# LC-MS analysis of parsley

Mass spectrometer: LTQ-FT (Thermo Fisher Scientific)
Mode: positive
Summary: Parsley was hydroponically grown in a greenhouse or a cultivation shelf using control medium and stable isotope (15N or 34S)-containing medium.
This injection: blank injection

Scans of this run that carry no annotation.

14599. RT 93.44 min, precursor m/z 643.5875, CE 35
626.777(100), 609.014(60), 556.348(37), 608.147(37), 627.590(33), 584.775(27), 583.650(26), 473.200(25), 261.210(24), 501.523(24)

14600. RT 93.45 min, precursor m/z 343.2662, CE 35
325.151(100), 255.189(12), 301.290(8), 123.006(7), 307.230(6), 211.111(4), 249.169(4), 179.084(4), 111.112(3), 109.017(3)

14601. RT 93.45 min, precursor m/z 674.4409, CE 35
657.096(100), 655.792(31), 615.570(16), 569.102(14), 600.316(12), 585.567(11), 630.525(10), 616.612(9), 657.709(9), 605.965(8)

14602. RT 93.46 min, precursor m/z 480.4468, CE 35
462.417(100), 463.216(77), 420.370(58), 249.109(39), 444.914(38), 393.314(34), 436.337(31), 434.370(30), 418.383(29), 321.156(24)

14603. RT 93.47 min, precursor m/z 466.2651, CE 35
447.410(100), 448.316(77), 363.335(58), 448.974(48), 248.303(47), 222.165(42), 417.091(42), 376.151(36), 298.226(34), 237.974(33)

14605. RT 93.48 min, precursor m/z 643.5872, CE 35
626.388(100), 609.045(53), 627.152(44), 456.473(43), 570.155(41), 408.891(39), 587.263(33), 431.528(31), 577.326(29), 545.278(28)

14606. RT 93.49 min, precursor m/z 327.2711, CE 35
311.201(100), 255.118(18), 250.910(18), 253.027(17), 183.114(9), 293.228(8), 297.298(7), 229.176(7), 197.138(7), 136.876(6)

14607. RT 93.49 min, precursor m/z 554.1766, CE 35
535.419(100), 536.406(59), 495.484(35), 493.363(33), 507.188(27), 451.352(26), 465.310(26), 365.264(22), 351.343(21), 479.299(20)

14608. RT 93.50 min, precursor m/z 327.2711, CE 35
310.183(100), 214.184(6), 311.104(5), 282.288(5), 250.166(5), 228.177(4), 249.267(4), 291.975(3), 213.199(3), 297.189(3)

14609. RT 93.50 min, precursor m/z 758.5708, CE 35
740.441(100), 502.115(38), 628.324(24), 610.499(24), 723.888(21), 393.700(21), 681.053(20), 397.205(20), 698.143(20), 727.563(20)

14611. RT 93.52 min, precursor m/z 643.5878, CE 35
625.539(100), 339.244(31), 599.563(30), 585.404(26), 583.123(24), 626.479(22), 455.540(21), 525.604(21), 512.550(21), 323.154(19)

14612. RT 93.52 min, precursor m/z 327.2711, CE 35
311.193(100), 252.966(16), 255.069(16), 250.986(14), 293.232(7), 183.125(7), 283.260(6), 181.096(5), 122.908(5), 215.132(5)

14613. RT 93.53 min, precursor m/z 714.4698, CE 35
695.903(100), 698.651(80), 697.350(57), 466.337(41), 696.737(38), 671.376(37), 653.987(33), 353.087(31), 656.630(30), 484.945(29)

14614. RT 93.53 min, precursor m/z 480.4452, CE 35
462.241(100), 420.382(54), 463.258(41), 377.441(24), 379.464(21), 191.060(20), 434.920(19), 261.098(16), 320.252(16), 406.992(16)

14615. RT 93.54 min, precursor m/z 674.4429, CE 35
656.872(100), 655.632(42), 657.693(28), 412.345(20), 638.961(20), 630.640(17), 615.682(15), 612.389(14), 310.171(14), 395.190(11)

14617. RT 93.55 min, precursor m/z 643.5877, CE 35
625.319(100), 608.040(41), 599.247(29), 555.501(28), 606.908(22), 585.669(21), 499.325(21), 597.389(18), 527.379(18), 455.432(14)

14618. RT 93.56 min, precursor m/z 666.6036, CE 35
649.540(100), 479.193(39), 607.496(30), 519.321(30), 507.396(28), 423.380(26), 575.376(25), 411.434(22), 421.236(22), 636.885(21)

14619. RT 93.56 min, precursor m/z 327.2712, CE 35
311.129(100), 255.148(28), 252.972(19), 182.977(14), 181.098(11), 229.211(8), 283.236(8), 251.048(8), 197.015(7), 137.075(6)

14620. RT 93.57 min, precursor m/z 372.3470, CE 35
354.286(100), 336.256(9), 355.311(3), 356.318(3), 322.991(3), 282.955(2), 337.023(2), 319.388(2)

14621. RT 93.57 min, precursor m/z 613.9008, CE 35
595.362(100), 483.336(81), 577.657(66), 596.238(61), 441.371(59), 509.278(55), 553.505(51), 539.629(50), 209.098(36), 309.066(32)

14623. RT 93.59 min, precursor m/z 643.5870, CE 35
625.470(100), 611.514(56), 451.304(56), 265.123(52), 541.495(47), 471.461(40), 453.297(37), 255.171(37), 583.399(35), 251.216(34)

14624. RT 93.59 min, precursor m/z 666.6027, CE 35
649.358(100), 607.462(46), 311.308(26), 610.027(20), 321.260(19), 593.607(19), 277.313(19), 407.277(18), 524.488(15), 606.424(14)

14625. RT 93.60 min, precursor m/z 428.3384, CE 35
410.262(100), 382.137(35), 310.351(27), 411.254(24), 370.278(20), 317.166(19), 386.998(18), 183.041(17), 268.167(16), 393.119(16)

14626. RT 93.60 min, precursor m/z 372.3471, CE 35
354.284(100), 336.263(10), 355.042(6), 283.192(4), 356.058(4), 337.294(3)

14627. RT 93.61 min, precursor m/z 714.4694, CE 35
696.102(100), 697.397(64), 696.757(51), 654.711(40), 520.391(27), 352.892(25), 624.823(24), 463.437(22), 494.262(22), 546.281(21)

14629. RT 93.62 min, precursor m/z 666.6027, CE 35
648.526(100), 634.242(36), 606.258(30), 631.090(26), 649.629(22), 566.306(22), 607.323(17), 526.825(16), 570.789(12), 609.521(12)

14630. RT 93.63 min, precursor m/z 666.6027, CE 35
649.300(100), 337.250(41), 593.305(37), 633.294(36), 551.152(35), 365.111(33), 605.549(31), 549.430(31), 461.477(30), 579.506(29)

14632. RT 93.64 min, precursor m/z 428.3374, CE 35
410.288(100), 411.250(61), 296.196(42), 393.216(32), 361.426(20), 316.003(19), 211.170(19), 400.336(18), 379.167(17), 184.928(16)

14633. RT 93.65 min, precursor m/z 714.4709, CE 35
696.337(100), 410.387(51), 697.411(46), 679.466(40), 626.580(37), 647.072(34), 323.029(30), 673.080(29), 479.448(28), 556.639(28)

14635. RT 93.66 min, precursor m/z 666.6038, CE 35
648.388(100), 311.371(47), 649.399(46), 606.278(41), 534.490(39), 630.355(24), 494.550(23), 609.447(21), 309.375(19), 632.428(17)

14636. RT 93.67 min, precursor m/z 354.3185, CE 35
336.290(100), 313.263(62), 331.039(21), 337.288(8), 295.202(5), 330.393(4), 318.177(3), 326.309(2)

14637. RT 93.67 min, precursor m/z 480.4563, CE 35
462.399(100), 463.346(42), 392.360(33), 423.481(19), 419.411(17), 435.745(16), 448.343(14), 390.139(14), 418.438(13), 393.223(12)

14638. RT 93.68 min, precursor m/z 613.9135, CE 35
595.381(100), 596.442(80), 553.384(44), 539.036(43), 483.052(29), 497.361(27), 525.383(27), 339.401(24), 423.390(23), 397.252(23)

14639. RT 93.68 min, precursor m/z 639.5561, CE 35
621.417(100), 389.277(54), 283.335(46), 311.352(38), 611.574(33), 406.405(32), 579.459(29), 407.234(24), 563.141(23), 393.286(22)

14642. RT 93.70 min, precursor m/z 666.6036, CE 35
648.330(100), 649.004(81), 606.354(41), 476.918(18), 577.577(18), 492.482(18), 386.247(17), 564.578(17), 565.390(17), 634.489(16)

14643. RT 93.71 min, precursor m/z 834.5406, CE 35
313.364(100), 817.264(98), 573.528(81), 799.330(69), 591.396(50), 561.245(43), 816.632(43), 745.532(25), 335.103(24), 781.671(23)

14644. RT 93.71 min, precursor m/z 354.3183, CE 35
336.344(100), 313.154(59), 331.137(27), 337.217(5), 295.267(5), 266.022(3), 128.925(2)

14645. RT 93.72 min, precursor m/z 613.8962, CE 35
595.514(100), 596.564(73), 577.374(66), 441.148(48), 353.355(47), 481.333(45), 539.384(31), 325.140(28), 555.505(26), 293.268(26)

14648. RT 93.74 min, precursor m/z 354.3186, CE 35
336.273(100), 313.278(70), 330.965(42), 337.328(6), 319.274(4), 295.144(3), 266.031(3)

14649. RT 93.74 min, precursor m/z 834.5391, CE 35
817.156(100), 573.595(74), 591.284(61), 313.345(51), 335.277(39), 539.274(23), 799.578(20), 798.848(18), 561.398(15), 763.518(13)

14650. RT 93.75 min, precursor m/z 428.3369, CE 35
410.372(100), 397.151(65), 411.263(59), 370.268(56), 382.317(52), 379.026(44), 392.305(42), 340.221(24), 186.022(22), 366.923(21)

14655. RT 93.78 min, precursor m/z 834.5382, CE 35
817.274(100), 573.512(90), 591.272(84), 313.360(62), 335.353(52), 561.318(47), 799.278(45), 539.208(35), 261.174(21), 781.628(15)

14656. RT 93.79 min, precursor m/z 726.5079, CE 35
597.571(100), 708.950(63), 666.529(39), 647.935(35), 661.402(33), 673.248(30), 709.588(28), 691.218(22), 668.512(21), 237.999(20)

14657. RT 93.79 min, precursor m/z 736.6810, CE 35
718.245(100), 658.895(54), 649.760(45), 662.654(43), 537.443(40), 676.543(36), 492.252(35), 702.235(34), 691.433(32), 434.905(32)

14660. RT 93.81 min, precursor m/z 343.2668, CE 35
325.184(100), 301.326(9), 255.178(8), 123.137(5), 175.071(4), 109.014(4), 307.094(4), 249.270(4), 297.091(3), 211.049(3)

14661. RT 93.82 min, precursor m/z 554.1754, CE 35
535.453(100), 536.345(81), 493.455(71), 371.027(44), 517.491(40), 495.425(36), 339.328(34), 479.310(29), 451.277(29), 281.272(28)

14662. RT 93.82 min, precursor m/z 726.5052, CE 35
597.466(100), 708.948(63), 707.986(44), 691.232(34), 647.642(22), 680.656(21), 652.568(21), 638.595(21), 473.262(16), 614.368(14)

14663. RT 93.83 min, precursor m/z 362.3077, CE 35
344.337(100), 345.145(47), 320.386(20), 309.145(18), 331.007(14), 282.870(13), 233.180(12), 169.078(10), 163.125(10), 277.164(9)

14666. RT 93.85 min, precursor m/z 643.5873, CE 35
627.289(100), 626.207(96), 609.194(82), 457.432(40), 572.995(34), 587.523(31), 435.338(30), 590.635(29), 600.079(29), 512.303(28)

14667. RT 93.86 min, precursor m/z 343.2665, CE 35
325.315(100), 324.181(11), 307.238(9), 255.081(8), 181.053(5), 123.052(5), 175.133(4), 269.043(3), 249.185(3), 326.225(3)

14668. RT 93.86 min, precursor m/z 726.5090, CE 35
708.509(100), 709.422(90), 609.703(62), 597.467(46), 649.063(44), 538.246(35), 690.397(32), 614.534(28), 500.317(28), 707.513(28)

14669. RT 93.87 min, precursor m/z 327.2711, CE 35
310.191(100), 250.151(8), 292.200(5), 228.160(4), 282.226(4), 214.130(3), 309.164(3), 212.871(3), 297.190(3), 249.156(3)

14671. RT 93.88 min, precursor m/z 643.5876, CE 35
626.713(100), 608.656(69), 556.569(44), 433.471(29), 375.271(27), 580.653(24), 600.148(23), 603.877(23), 549.256(23), 627.624(23)

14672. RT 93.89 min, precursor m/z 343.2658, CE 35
325.353(100), 123.054(8), 301.189(7), 307.320(6), 255.124(6), 249.177(6), 175.083(5), 109.023(5), 211.202(4), 296.892(4)

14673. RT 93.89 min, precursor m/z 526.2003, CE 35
508.462(100), 481.320(41), 507.237(38), 466.445(37), 297.230(24), 480.342(23), 477.359(22), 438.224(21), 491.432(14), 279.162(13)

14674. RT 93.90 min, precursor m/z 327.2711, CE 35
310.159(100), 214.191(5), 228.234(5), 311.275(4), 250.273(4), 268.247(3), 227.078(3), 292.354(3), 249.263(3), 110.923(3)

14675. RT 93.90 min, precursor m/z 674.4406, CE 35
656.556(100), 655.449(40), 614.509(39), 586.511(32), 616.426(32), 585.226(30), 639.110(29), 657.351(24), 543.374(22), 498.532(19)

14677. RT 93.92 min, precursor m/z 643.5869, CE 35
626.710(100), 609.047(31), 627.525(24), 325.261(24), 363.276(22), 570.277(21), 399.118(19), 291.194(18), 355.232(17), 286.116(15)

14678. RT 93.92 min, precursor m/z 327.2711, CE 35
311.245(100), 252.953(14), 197.102(10), 183.042(10), 255.134(10), 136.994(8), 251.014(7), 293.261(4), 297.336(4), 131.029(4)

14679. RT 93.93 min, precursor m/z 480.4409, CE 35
462.400(100), 420.247(75), 463.254(65), 423.340(60), 421.345(51), 422.235(38), 393.275(37), 351.065(28), 436.116(26), 308.317(21)

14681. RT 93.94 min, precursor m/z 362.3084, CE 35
344.406(100), 345.235(28), 327.014(24), 288.083(12), 257.165(11), 122.923(11), 169.038(11), 331.040(11), 260.061(8), 319.113(7)

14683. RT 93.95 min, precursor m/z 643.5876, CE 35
625.264(100), 555.268(51), 585.347(38), 597.718(31), 411.955(25), 583.455(22), 543.616(22), 399.222(19), 413.419(18), 513.054(18)

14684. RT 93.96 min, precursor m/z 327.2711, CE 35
310.172(100), 250.272(5), 228.198(4), 281.761(4), 311.164(3), 292.239(3), 297.171(3), 268.155(2), 214.205(2), 142.940(2)

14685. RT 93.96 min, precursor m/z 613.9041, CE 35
595.414(100), 596.451(64), 481.170(56), 425.434(50), 485.316(49), 555.494(49), 367.395(48), 525.203(46), 553.559(46), 237.224(38)

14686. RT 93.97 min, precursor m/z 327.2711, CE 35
311.188(100), 252.956(30), 255.080(20), 250.954(14), 197.043(8), 122.954(7), 283.168(6), 137.079(6), 297.113(6), 130.965(5)

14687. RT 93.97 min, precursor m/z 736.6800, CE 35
718.378(100), 676.614(86), 632.668(57), 719.488(44), 523.393(43), 407.096(40), 538.070(39), 701.116(29), 548.539(28), 646.641(25)

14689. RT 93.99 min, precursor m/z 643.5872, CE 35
625.453(100), 585.366(62), 607.874(34), 339.145(33), 309.230(32), 583.495(31), 626.427(28), 555.457(24), 383.200(22), 569.249(22)

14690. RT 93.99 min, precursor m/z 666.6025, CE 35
649.443(100), 607.471(53), 535.358(28), 593.409(25), 461.446(24), 311.180(20), 407.040(15), 631.267(13), 621.289(12), 417.365(12)

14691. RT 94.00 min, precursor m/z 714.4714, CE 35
696.987(100), 584.204(86), 697.686(85), 696.002(80), 678.718(67), 670.871(56), 698.691(49), 526.392(45), 677.429(40), 592.499(40)

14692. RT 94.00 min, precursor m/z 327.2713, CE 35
311.186(100), 255.093(19), 252.908(14), 182.932(10), 283.132(8), 293.170(7), 297.300(6), 180.998(6), 229.185(5), 215.184(5)

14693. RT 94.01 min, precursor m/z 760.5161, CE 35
698.462(100), 500.130(62), 742.413(58), 316.256(49), 682.819(48), 700.535(43), 731.536(35), 484.856(35), 531.523(34), 671.143(31)

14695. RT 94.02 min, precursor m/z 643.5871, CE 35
625.394(100), 341.364(79), 569.254(73), 583.424(65), 471.276(57), 311.026(54), 585.613(46), 626.426(46), 495.348(45), 560.250(45)

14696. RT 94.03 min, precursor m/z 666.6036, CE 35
649.686(100), 479.476(85), 579.268(69), 535.480(65), 607.584(65), 423.307(61), 621.463(57), 421.206(57), 593.307(52), 461.447(52)

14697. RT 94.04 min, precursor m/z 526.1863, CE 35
507.363(100), 437.361(66), 508.312(54), 466.414(37), 493.716(33), 477.183(24), 444.455(23), 420.139(23), 352.788(21), 467.429(20)

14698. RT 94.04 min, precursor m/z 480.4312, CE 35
462.217(100), 420.402(35), 463.242(21), 422.519(21), 421.353(21), 353.382(12), 256.274(11), 430.434(9), 438.736(8), 207.150(8)

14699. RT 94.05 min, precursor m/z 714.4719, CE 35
697.571(100), 696.522(70), 654.532(42), 698.495(28), 327.162(25), 524.417(20), 672.062(19), 551.313(18), 667.974(18), 597.471(16)

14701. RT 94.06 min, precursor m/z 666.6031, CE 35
648.469(100), 634.876(40), 649.286(40), 610.615(39), 631.199(36), 336.063(31), 478.417(29), 645.495(28), 578.067(28), 606.514(25)

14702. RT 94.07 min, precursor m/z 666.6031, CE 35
649.525(100), 593.339(49), 607.425(45), 311.339(33), 551.214(24), 481.233(23), 609.133(23), 523.309(20), 621.246(19), 650.844(18)

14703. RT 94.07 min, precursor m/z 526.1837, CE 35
507.423(100), 508.456(42), 481.519(34), 509.313(32), 291.364(28), 466.950(26), 497.017(20), 321.169(19), 479.268(19), 464.425(19)

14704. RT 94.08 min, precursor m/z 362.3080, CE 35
344.290(100), 345.116(78), 326.872(33), 285.120(31), 123.112(29), 185.147(28), 330.922(25), 268.196(21), 186.894(20), 239.091(18)

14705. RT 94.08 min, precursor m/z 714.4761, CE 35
696.611(100), 695.691(82), 651.419(81), 654.430(65), 665.293(62), 678.773(62), 636.531(57), 449.382(55), 698.687(51), 697.796(47)

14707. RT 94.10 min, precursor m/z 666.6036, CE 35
648.468(100), 606.500(65), 649.495(27), 620.118(25), 610.338(24), 494.155(24), 631.691(23), 492.400(21), 311.271(20), 538.211(19)

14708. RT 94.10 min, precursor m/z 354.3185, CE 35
336.253(100), 313.166(86), 330.975(31), 295.208(8), 337.252(3), 266.012(2), 294.235(2)

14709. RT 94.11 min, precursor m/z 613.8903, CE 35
595.428(100), 553.360(34), 596.335(32), 564.381(24), 525.346(22), 578.173(22), 423.321(22), 539.274(21), 381.192(21), 411.293(20)

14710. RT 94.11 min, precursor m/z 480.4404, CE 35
462.275(100), 463.294(40), 422.136(31), 379.982(28), 423.201(20), 444.033(18), 405.739(16), 392.288(15), 435.482(14), 367.223(12)

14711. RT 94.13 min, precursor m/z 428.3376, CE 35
410.177(100), 379.375(49), 411.090(39), 310.198(34), 393.132(24), 368.362(24), 364.729(22), 296.134(20), 337.136(20), 295.203(18)

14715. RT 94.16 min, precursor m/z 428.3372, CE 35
410.296(100), 411.187(26), 296.267(23), 397.126(18), 340.299(18), 379.352(16), 383.181(15), 319.081(14), 295.180(14), 256.089(13)

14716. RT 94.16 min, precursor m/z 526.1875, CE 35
507.441(100), 508.587(47), 437.159(27), 394.307(25), 469.160(22), 451.226(20), 438.238(19), 422.011(18), 494.209(18), 465.265(17)

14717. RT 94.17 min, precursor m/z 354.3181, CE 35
336.304(100), 313.142(71), 331.110(24), 295.331(7), 337.400(3), 318.254(3), 266.070(2), 210.074(2)

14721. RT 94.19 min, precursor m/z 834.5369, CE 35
591.330(100), 817.422(76), 573.526(75), 313.355(62), 799.187(57), 539.144(53), 561.294(38), 816.720(35), 781.288(27), 335.312(27)

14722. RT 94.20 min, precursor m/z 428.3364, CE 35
410.254(100), 411.118(52), 296.255(37), 378.994(26), 397.007(26), 382.278(20), 393.378(17), 370.184(17), 268.108(15), 368.293(14)

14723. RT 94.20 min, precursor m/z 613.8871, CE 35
595.467(100), 596.260(81), 525.319(80), 523.408(79), 483.343(76), 567.317(62), 578.250(59), 553.294(58), 439.322(57), 507.337(56)

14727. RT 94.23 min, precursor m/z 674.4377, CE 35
655.524(100), 656.523(57), 614.886(43), 585.619(41), 657.395(33), 586.410(25), 423.311(25), 637.550(23), 395.365(22), 613.157(21)

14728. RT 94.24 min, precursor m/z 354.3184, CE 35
336.309(100), 313.304(86), 331.283(21), 295.299(9), 266.174(4), 326.375(3), 224.070(3), 338.322(3), 110.938(3), 337.397(3)

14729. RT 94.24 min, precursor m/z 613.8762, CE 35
595.398(100), 553.280(91), 539.444(66), 596.133(64), 536.405(40), 441.270(39), 369.250(39), 409.323(38), 481.313(36), 577.636(36)

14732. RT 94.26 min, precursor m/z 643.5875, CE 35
626.445(100), 627.488(33), 609.358(26), 531.266(16), 595.029(14), 514.742(13), 309.179(13), 422.038(12), 498.594(12), 443.383(11)

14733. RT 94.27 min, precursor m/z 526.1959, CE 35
508.472(100), 507.398(83), 465.419(79), 467.349(42), 509.383(41), 489.123(40), 423.437(40), 337.056(39), 351.369(39), 482.288(38)

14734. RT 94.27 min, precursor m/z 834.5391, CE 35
817.258(100), 591.359(83), 573.517(57), 799.340(56), 313.258(30), 335.225(28), 561.316(28), 816.494(27), 781.516(22), 539.226(20)

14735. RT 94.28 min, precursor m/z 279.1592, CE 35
204.769(100), 149.044(86), 261.092(68), 221.151(46), 235.019(21), 110.046(20), 138.034(18), 243.238(18), 135.112(18), 124.043(17)

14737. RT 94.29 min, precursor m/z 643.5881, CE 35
626.665(100), 437.227(33), 556.101(31), 627.576(26), 608.772(26), 601.464(26), 587.811(25), 591.267(21), 615.987(21), 533.188(21)
